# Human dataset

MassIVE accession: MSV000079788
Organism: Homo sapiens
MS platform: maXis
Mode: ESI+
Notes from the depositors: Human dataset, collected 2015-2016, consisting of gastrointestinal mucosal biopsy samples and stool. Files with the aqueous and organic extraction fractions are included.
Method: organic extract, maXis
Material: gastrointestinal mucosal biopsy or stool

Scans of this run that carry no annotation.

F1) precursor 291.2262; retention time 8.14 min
107.047:73 109.101:86 114.086:87 136.933:77 142.973:73 152.973:76 160.088:72 161.095:97 162.101:93 172.910:96 179.103:999 180.107:181 180.907:98 187.111:91 189.112:110 192.972:80 205.082:80 209.806:72 227.050:82 233.153:80 235.160:77 244.207:73

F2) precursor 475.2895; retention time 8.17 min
113.001:48 134.982:21 147.117:26 169.018:23 175.011:24 184.071:32 194.975:20 251.045:999 252.047:133 269.047:27 307.105:994 308.108:190 309.113:35 337.266:21 341.302:26 363.168:743 364.169:164 365.176:39 367.310:21 397.318:23 419.228:58 420.232:23

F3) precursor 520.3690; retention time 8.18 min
98.983:48 107.087:36 133.095:28 142.023:29 147.114:29 155.010:109 184.071:82 198.052:35 246.186:31 296.145:31 340.282:30 348.359:999 349.359:227 366.370:247 367.373:65 368.378:42 383.343:111 446.333:49 447.336:50 479.320:29 502.355:127 520.369:184

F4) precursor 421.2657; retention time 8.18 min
95.086:191 98.983:875 102.869:107 128.986:111 155.010:999 157.021:117 163.014:168 165.026:131 174.990:136 184.073:345 240.093:149 251.038:121 267.270:124 309.136:131 313.204:171 321.209:489 331.213:115 336.180:168 339.213:202 341.211:133 357.225:183 419.265:111

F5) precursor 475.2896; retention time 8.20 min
125.147:18 134.985:16 147.117:47 175.012:37 250.005:20 251.045:999 252.047:146 252.100:23 253.048:37 307.106:875 308.109:227 309.108:54 325.111:20 339.224:18 341.303:16 363.167:796 364.170:193 365.168:46 367.316:67 397.325:21 419.228:113 420.242:26

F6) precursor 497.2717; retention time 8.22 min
98.988:70 109.031:82 121.060:67 121.100:72 125.001:81 153.062:75 156.923:72 158.946:72 167.082:70 173.005:133 184.073:434 212.987:73 241.187:89 246.073:88 307.105:75 324.355:76 327.076:82 348.325:73 385.149:102 441.212:263 442.218:89 497.269:999

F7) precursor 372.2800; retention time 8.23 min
90.971:93 95.085:89 106.083:93 109.099:93 116.047:139 130.063:123 139.030:88 147.982:104 155.013:95 155.159:89 195.143:110 200.975:95 266.273:89 268.291:999 269.288:213 272.993:89 292.286:93 311.287:225 312.291:144 326.277:641 355.260:149 372.281:554

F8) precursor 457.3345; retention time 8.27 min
123.121:70 137.131:89 139.004:74 140.106:72 173.012:66 174.143:123 175.146:90 177.883:105 180.015:77 184.069:163 193.033:65 211.046:67 219.168:67 267.998:67 283.142:70 297.090:75 316.148:71 325.302:168 351.174:70 357.225:67 402.259:77 457.334:999

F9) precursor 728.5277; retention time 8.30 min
121.098:137 135.112:154 184.066:999 185.128:122 194.114:141 219.164:173 265.241:153 308.282:182 337.261:786 337.311:149 338.268:166 338.351:125 339.277:995 339.340:133 340.282:441 374.284:182 390.264:232 392.278:229 393.278:156 587.510:176 588.537:130 591.520:157

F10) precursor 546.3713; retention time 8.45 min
109.099:137 123.116:128 133.062:266 186.071:128 197.022:129 199.070:129 211.058:147 276.261:137 311.009:153 346.229:131 374.363:999 374.403:217 375.375:422 392.373:665 393.387:266 405.246:137 472.341:144 473.238:145 506.326:153 506.357:174 528.364:144 546.370:277

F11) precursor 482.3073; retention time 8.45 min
122.062:150 135.038:279 163.067:146 179.101:697 180.099:142 180.987:161 181.046:138 184.069:385 203.058:142 229.067:176 258.047:135 293.238:135 310.306:322 323.259:159 339.318:140 341.295:999 341.337:148 341.368:165 342.299:428 353.285:155 356.122:146 465.288:144

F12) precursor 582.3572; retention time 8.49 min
98.982:44 106.046:46 155.007:179 173.016:122 186.011:31 196.029:34 239.040:30 242.034:39 323.323:29 336.174:30 337.011:35 393.075:32 397.356:999 398.359:297 399.364:60 410.352:134 411.356:46 469.095:30 477.317:65 504.339:25 525.162:72 526.168:75

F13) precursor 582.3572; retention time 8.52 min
98.983:68 106.046:19 123.110:21 155.006:194 156.010:25 168.002:20 173.016:124 184.069:41 239.043:17 242.033:21 260.046:48 296.098:21 301.135:21 323.320:34 324.321:34 342.334:20 397.355:999 398.358:239 399.356:41 410.349:94 411.352:30 477.316:45

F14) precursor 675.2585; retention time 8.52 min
124.997:18 171.845:19 179.139:19 184.069:473 251.143:20 285.956:18 289.086:38 290.088:19 321.205:19 350.286:46 351.240:29 369.173:19 372.182:18 379.263:45 387.170:20 409.161:83 447.330:22 471.116:33 506.352:21 532.392:21 533.402:21 675.258:999

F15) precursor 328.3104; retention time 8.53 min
95.081:427 105.068:999 107.083:498 117.065:523 119.081:488 121.099:539 129.066:592 131.082:755 133.097:712 143.081:728 145.097:858 147.114:959 157.099:437 159.112:730 161.128:547 173.128:952 175.143:930 201.158:684 211.148:503 215.176:458 247.166:450 326.367:555

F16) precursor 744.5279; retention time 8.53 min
165.160:82 184.068:793 185.074:81 210.997:67 237.030:62 263.232:63 264.261:64 265.244:75 306.268:96 319.255:75 322.193:88 339.207:203 341.290:84 350.303:81 504.331:234 505.329:105 506.349:84 603.514:999 603.624:70 604.515:444 605.524:248 606.514:70

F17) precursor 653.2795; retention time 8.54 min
181.023:424 184.069:460 187.008:166 229.059:190 257.052:168 281.088:145 283.099:222 313.112:449 314.112:335 327.222:177 337.147:142 337.299:276 340.202:153 367.152:238 369.172:911 370.172:179 541.147:303 541.186:188 597.220:578 598.221:175 599.228:184 653.276:999

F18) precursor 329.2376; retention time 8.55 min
105.066:765 107.082:510 117.066:557 119.082:827 121.097:389 129.066:430 131.082:999 133.096:574 135.113:348 145.097:706 147.111:635 157.096:353 159.111:506 161.128:481 169.097:324 171.112:491 173.127:530 175.142:509 185.127:508 201.159:438 215.171:342 329.237:900

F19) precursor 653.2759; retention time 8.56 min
135.113:214 181.020:510 184.066:654 185.073:172 187.005:188 257.049:196 258.053:194 283.100:281 311.102:177 313.111:493 325.167:179 327.219:190 351.236:225 367.158:347 369.172:999 370.179:262 541.157:270 596.221:175 597.217:676 598.220:458 599.216:179 653.279:670

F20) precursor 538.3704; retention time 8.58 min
98.980:65 113.129:35 123.114:38 135.077:19 142.023:30 155.005:25 173.018:52 198.047:40 216.058:40 221.145:19 339.208:21 341.395:25 360.172:19 366.360:168 367.366:94 397.356:999 397.677:24 398.359:307 399.363:57 465.865:20 477.319:24 520.349:25

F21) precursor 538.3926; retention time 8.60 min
93.073:15 95.087:28 98.985:27 109.102:30 124.022:21 125.137:22 142.028:40 155.013:49 173.023:16 216.070:35 323.334:37 341.344:14 366.377:205 367.198:16 367.379:82 397.372:999 398.376:303 399.377:32 477.338:24 478.342:16 520.374:17 538.395:22

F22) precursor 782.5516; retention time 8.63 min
124.998:23 146.980:151 184.071:999 185.074:13 577.508:42 578.511:19 599.488:87 600.491:39 723.479:91 724.482:36 782.551:103

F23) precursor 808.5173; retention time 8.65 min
124.990:21 146.971:487 147.975:19 164.981:19 184.060:999 185.062:49 265.232:20 465.196:11 467.217:16 603.484:103 604.489:48 605.494:13 625.466:231 626.468:98 627.473:31 749.447:216 750.450:96 751.451:27 808.516:331

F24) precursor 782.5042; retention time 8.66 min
124.991:22 146.971:209 184.060:999 185.062:15 467.215:12 577.473:75 578.475:24 599.453:113 600.455:45 723.435:98 724.437:45 725.439:16 782.503:133

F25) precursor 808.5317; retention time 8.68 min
124.992:27 135.108:12 146.974:460 147.977:18 184.063:999 185.067:45 265.237:22 465.210:16 467.225:26 526.289:13 603.497:140 604.500:61 605.506:18 625.477:274 626.481:100 627.485:24 747.444:11 749.462:248 750.464:113 751.464:30 806.512:14 808.531:306

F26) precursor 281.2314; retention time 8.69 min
91.049:575 93.062:314 95.080:702 105.063:999 107.079:691 108.082:251 109.094:939 119.078:450 121.094:457 123.110:476 133.094:660 135.109:719 137.124:376 147.108:721 149.014:723 149.123:397 151.102:373 161.123:958 163.139:307 175.136:557 189.152:425 245.213:557

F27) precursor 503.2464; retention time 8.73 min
119.083:79 128.059:41 129.067:76 133.063:140 135.078:50 171.115:261 175.014:309 227.044:539 228.048:92 257.053:242 258.053:54 283.106:279 284.111:37 313.115:999 314.118:118 315.114:37 339.172:37 361.266:47 369.175:99 370.173:37 447.184:257 448.189:47

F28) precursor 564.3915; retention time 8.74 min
119.086:41 171.118:62 175.012:46 216.057:34 227.041:56 257.049:47 283.109:40 313.115:154 314.119:35 343.993:34 369.176:40 391.160:58 392.381:120 423.377:339 424.381:124 425.383:40 447.185:84 503.249:88 525.227:999 526.230:312 526.661:32 564.388:44

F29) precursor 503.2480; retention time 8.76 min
119.084:135 128.061:64 129.068:69 133.063:299 134.067:70 135.077:54 147.079:54 156.091:103 157.074:60 171.114:338 172.119:54 175.013:489 227.044:585 231.074:51 257.055:354 283.106:412 313.115:999 314.118:191 369.177:104 370.187:53 447.184:157 448.190:53

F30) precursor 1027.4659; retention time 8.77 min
138.053:120 184.071:207 204.083:153 225.037:81 226.010:71 266.171:69 369.352:67 374.239:68 380.223:88 454.012:67 454.291:96 459.713:69 463.407:68 502.318:117 503.247:67 504.213:76 504.250:87 504.335:69 525.227:999 526.234:650 529.202:68 544.242:80

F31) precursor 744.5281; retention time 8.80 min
107.081:60 121.098:93 135.115:62 149.128:57 179.177:64 184.069:722 192.151:64 251.995:53 265.243:70 267.267:66 337.258:55 339.277:235 341.296:63 395.930:53 506.341:72 557.991:62 583.782:56 601.488:65 603.516:999 604.518:300 605.521:138 606.531:66

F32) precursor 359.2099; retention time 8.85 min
143.983:99 185.126:94 187.071:75 201.085:526 202.088:160 212.081:84 214.123:90 243.133:153 255.165:82 257.144:346 258.147:138 261.176:77 297.184:97 298.184:293 299.192:232 311.152:156 311.212:82 312.153:108 313.154:92 326.178:90 341.198:999 342.207:165

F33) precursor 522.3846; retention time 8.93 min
111.117:42 155.010:149 184.072:187 198.050:41 219.034:42 228.234:42 288.004:38 297.097:38 313.201:40 315.081:41 350.375:999 351.377:314 352.378:94 368.385:261 369.193:50 369.384:56 448.349:98 504.365:86 506.366:46 519.357:56 520.316:53 522.383:123

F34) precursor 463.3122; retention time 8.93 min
98.983:120 112.998:251 121.061:199 129.072:105 131.087:99 137.097:100 141.869:97 149.134:192 163.018:168 169.024:999 170.993:112 178.985:103 184.074:142 190.999:100 224.996:172 237.023:105 271.144:117 286.073:99 292.296:99 311.177:151 316.905:97 374.048:117

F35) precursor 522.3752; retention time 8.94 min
134.922:29 155.006:81 173.018:67 184.070:135 198.044:29 217.158:29 257.037:30 323.336:35 341.296:43 350.368:999 351.369:347 352.371:109 368.377:263 369.083:29 369.379:91 370.384:36 448.341:84 449.348:58 504.363:69 519.359:31 520.347:29 522.375:190

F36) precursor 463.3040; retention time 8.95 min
112.997:420 140.990:97 143.002:97 163.010:162 166.084:104 169.022:999 170.022:175 177.081:106 178.937:109 184.067:115 185.005:101 186.094:97 193.053:122 195.132:101 242.156:157 280.874:144 294.303:119 319.187:141 323.021:98 333.156:100 337.162:172 461.346:112

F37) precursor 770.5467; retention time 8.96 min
68.967:27 109.098:37 119.088:33 123.115:30 161.129:27 179.105:28 184.069:999 267.265:28 289.252:30 332.280:37 332.302:27 339.278:55 341.297:76 342.295:51 517.626:29 627.513:91 627.587:27 628.511:69 629.530:323 630.529:123 631.534:50 633.442:42

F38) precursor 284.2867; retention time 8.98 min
49.056:61 93.067:55 98.101:62 102.090:64 107.082:62 114.091:55 116.106:58 130.120:70 133.097:58 135.121:123 147.116:79 163.115:65 195.169:63 209.090:62 215.888:99 218.107:62 220.865:110 230.870:55 231.170:63 240.060:55 244.173:55 284.286:999

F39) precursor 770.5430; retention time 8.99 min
104.107:32 109.031:31 119.081:48 123.114:31 144.070:33 151.144:53 155.008:32 184.068:999 185.068:72 213.109:33 233.190:40 267.256:56 341.299:91 364.275:56 396.143:31 599.493:34 627.512:131 628.513:71 629.526:340 629.668:31 630.533:124 631.534:38

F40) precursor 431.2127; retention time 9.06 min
124.999:66 127.078:70 129.074:79 130.998:74 150.943:67 155.088:83 161.963:73 163.017:66 164.018:66 166.064:65 167.038:75 203.039:67 240.246:70 268.301:68 269.313:72 292.305:70 313.197:86 326.277:155 328.170:110 420.672:67 429.305:82 431.214:999

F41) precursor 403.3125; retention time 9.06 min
109.098:60 115.966:62 116.971:62 118.083:64 120.980:65 133.006:74 155.013:72 171.159:68 177.176:68 184.072:95 215.010:71 224.049:62 280.848:61 295.196:63 312.180:68 318.771:62 322.152:70 353.953:156 359.316:63 364.187:93 401.181:61 403.313:999

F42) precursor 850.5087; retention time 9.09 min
95.084:22 98.984:23 124.999:22 146.980:26 184.073:999 185.074:108 186.077:30 295.191:34 313.204:23 331.213:35 332.217:25 667.446:302 668.447:105 669.459:90 670.464:22 791.434:171 792.441:75 793.444:87 794.456:22 848.395:27 848.549:32 850.508:157

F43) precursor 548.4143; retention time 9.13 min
91.057:37 119.087:239 120.090:44 133.067:49 155.013:55 197.070:38 313.211:68 331.220:65 334.175:68 354.204:52 376.399:999 377.403:265 394.409:280 395.407:87 411.388:199 474.373:111 475.376:38 487.283:45 506.364:51 530.407:126 531.405:50 548.414:276

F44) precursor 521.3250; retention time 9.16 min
87.066:45 117.934:38 125.098:43 125.130:40 156.043:39 169.036:39 181.098:42 184.078:71 199.150:39 317.050:51 343.193:38 350.378:109 351.383:39 354.206:43 363.219:38 369.403:39 418.248:47 478.313:44 506.368:57 508.695:39 519.414:63 521.323:999

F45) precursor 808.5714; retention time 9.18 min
123.113:13 124.998:17 146.981:250 147.984:15 184.072:999 185.075:42 465.236:11 504.338:10 603.526:62 604.529:26 625.509:147 626.509:50 627.516:21 629.468:33 749.499:132 750.499:53 751.502:18 753.458:23 808.572:155

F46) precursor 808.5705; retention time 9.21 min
104.108:10 124.998:31 146.980:282 184.072:999 185.076:50 265.253:13 267.263:13 465.227:16 603.524:58 604.529:45 625.507:185 626.511:65 627.515:26 629.465:28 658.439:11 749.497:128 750.500:50 751.507:19 753.458:25 808.570:217

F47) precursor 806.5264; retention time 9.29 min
124.997:18 146.977:107 184.069:999 185.071:50 447.272:17 465.224:13 502.304:11 550.330:15 603.514:41 604.516:15 625.493:67 626.499:22 718.439:13 719.445:16 749.483:72 750.487:21 771.520:13 773.538:11 806.527:37

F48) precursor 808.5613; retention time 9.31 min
124.998:22 146.979:180 184.070:999 185.073:61 186.074:18 222.084:13 603.518:42 604.523:15 625.502:99 626.502:39 629.458:21 749.489:84 750.496:34 751.495:17 753.449:12 806.533:22 808.562:112

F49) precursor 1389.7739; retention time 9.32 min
126.054:30 138.053:167 168.063:188 186.072:196 204.083:999 205.085:95 264.263:84 350.139:164 366.133:290 367.137:35 512.186:530 513.188:116 514.191:71 518.480:137 519.488:33 520.498:34 536.489:192 537.497:57 538.493:33 698.540:52 860.587:63 861.586:31

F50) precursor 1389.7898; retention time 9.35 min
126.054:37 138.054:160 168.064:200 186.073:139 204.085:999 205.087:105 264.264:136 350.140:146 366.137:300 367.139:107 512.190:580 513.193:128 518.488:101 519.489:52 520.492:41 528.186:39 536.496:177 537.499:115 698.548:76 699.546:38 860.597:84 861.588:39

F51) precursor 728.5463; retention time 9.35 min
122.104:159 135.115:349 138.053:240 184.073:655 189.161:222 204.086:179 247.240:188 264.265:267 292.298:195 294.312:163 295.335:161 307.293:267 337.269:999 338.271:272 339.283:804 340.284:378 365.309:161 390.270:213 392.288:177 506.493:202 587.540:285 589.546:165

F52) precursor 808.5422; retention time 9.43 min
124.994:24 146.975:599 147.979:19 184.066:999 185.068:43 263.227:19 465.217:28 603.505:155 604.510:92 605.513:17 625.486:395 626.489:200 627.426:81 627.490:43 628.432:23 629.439:26 749.471:347 750.472:169 751.414:67 751.477:36 752.417:18 808.542:443

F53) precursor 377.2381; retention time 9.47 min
58.009:44 91.046:87 98.983:60 101.056:123 107.077:203 107.999:47 108.084:51 117.062:82 119.076:999 120.079:81 130.989:50 135.071:84 166.978:45 184.096:51 184.974:48 185.000:70 193.049:45 209.117:46 213.027:60 223.074:50 235.213:46 353.145:47

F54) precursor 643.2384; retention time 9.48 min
70.049:78 115.956:110 123.106:78 156.979:201 192.910:90 195.902:107 200.096:72 213.918:68 219.113:75 219.160:86 224.036:79 231.930:68 264.248:124 276.932:71 301.116:66 304.095:80 345.147:91 393.052:69 425.235:79 458.308:71 472.265:88 643.240:999

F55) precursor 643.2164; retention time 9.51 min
105.058:34 123.111:35 125.008:41 170.059:34 192.899:53 195.902:66 213.909:54 229.052:37 236.922:34 316.256:37 319.177:38 338.142:39 354.299:38 363.176:34 388.203:35 391.127:37 407.264:34 537.978:36 600.359:34 600.744:35 621.270:37 643.217:999

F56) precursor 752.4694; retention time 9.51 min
109.090:118 119.072:155 149.080:82 167.128:83 184.053:999 185.111:104 269.193:103 289.256:107 294.285:121 307.268:161 361.232:460 362.234:235 389.267:112 392.249:209 474.406:83 488.562:85 492.415:111 506.305:82 573.412:120 611.478:84 643.216:128 697.390:181

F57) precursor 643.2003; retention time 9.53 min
115.950:13 141.071:15 149.132:13 213.900:28 236.920:26 236.955:14 286.146:12 337.172:13 356.260:14 375.117:30 376.117:18 391.109:29 396.168:13 448.744:14 497.043:16 542.158:13 549.556:14 622.227:13 623.231:22 638.679:13 641.180:15 643.200:999

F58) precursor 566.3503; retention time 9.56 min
102.044:67 103.046:67 121.090:67 123.104:69 127.034:69 129.117:83 138.064:70 150.996:76 154.993:117 165.009:76 198.104:72 201.162:72 205.120:88 210.167:169 227.188:95 337.127:84 364.097:88 394.356:130 425.353:999 426.349:289 429.358:74 447.246:103

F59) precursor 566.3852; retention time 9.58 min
95.081:56 143.097:58 154.894:56 163.009:70 167.006:64 184.174:58 201.008:56 223.020:56 225.061:115 241.186:60 279.250:68 307.280:56 344.172:72 370.359:96 394.382:221 395.386:93 424.745:62 425.374:999 426.381:404 478.307:63 504.316:69 505.332:63

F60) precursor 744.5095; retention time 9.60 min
93.062:69 107.084:47 137.124:67 153.123:75 163.140:70 184.063:999 185.068:46 253.072:51 263.221:52 265.243:63 267.255:54 293.196:87 306.267:51 313.257:66 339.272:53 401.330:74 601.478:54 603.500:558 604.502:261 605.442:57 605.513:98 606.448:78

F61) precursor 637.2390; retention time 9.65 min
147.102:106 184.056:17 239.027:26 241.035:21 260.966:22 295.080:67 336.992:391 337.995:67 393.047:326 394.050:83 395.058:18 449.106:24 469.070:64 470.070:28 525.128:424 526.130:128 527.133:33 581.184:999 582.186:288 582.282:20 583.189:123 637.242:310

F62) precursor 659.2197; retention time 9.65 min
138.045:22 148.103:14 184.053:19 187.996:15 200.166:15 204.066:21 215.990:14 263.212:14 274.067:30 279.012:14 289.162:14 327.192:15 391.126:33 527.156:15 535.031:14 582.182:15 583.192:14 638.943:21 639.248:53 640.249:20 656.380:23 659.220:999

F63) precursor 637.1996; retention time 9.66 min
141.047:18 147.094:82 162.988:18 174.987:15 227.012:18 239.008:61 260.950:15 283.063:17 295.062:31 336.969:313 337.973:37 393.022:363 394.023:73 469.039:100 470.045:28 525.092:360 526.097:102 527.099:25 581.146:999 582.148:316 583.153:65 637.200:328
